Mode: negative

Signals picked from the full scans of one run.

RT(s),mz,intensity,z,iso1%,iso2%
540,171.873,4.1e0,-,-,-
541,647.006,1.8e1,-,-,-
541,134.987,1.3e1,-,-,-
541,161.854,1.2e1,-,-,-
541,114.929,1.0e1,-,-,-
542,511.076,1.4e1,-,-,-
542,273.783,4.1e0,-,-,-
543,100.932,2.2e1,-,-,-
543,528.086,1.3e1,-,-,-
543,141.872,6.9e0,-,-,-
543,143.982,3.0e0,-,-,-
543,157.866,9.4e0,-,-,-
543,199.804,9.1e0,-,-,-
544,146.936,1.5e1,-,-,-
544,160.844,1.5e1,-,-,-
544,163.844,1.1e1,-,-,-
544,155.869,5.1e0,-,-,-
545,125.926,1.6e1,-,-,-
545,118.937,5.1e0,-,-,-
546,293.170,1.6e1,-,-,-
546,160.838,1.4e1,-,-,-
546,136.892,1.2e1,-,-,-
546,151.872,6.1e0,-,-,-
547,112.981,7.3e0,-,-,-
547,206.969,1.6e1,-,-,-
547,502.103,1.1e1,-,-,-
547,183.007,8.1e0,-,-,-
547,199.811,6.1e0,-,-,-
547,129.869,5.1e0,-,-,-
548,531.083,2.6e1,-,-,-
548,134.982,1.2e1,-,-,-
548,171.882,5.3e0,-,-,-
548,162.983,1.6e1,-,-,-
548,141.864,1.0e1,-,-,-
548,125.920,9.1e0,-,-,-
549,100.932,2.5e1,-,-,-
549,262.860,6.9e0,-,-,-
550,117.926,2.4e1,-,-,-
550,103.919,1.6e1,-,-,-
550,122.892,8.1e0,-,-,-
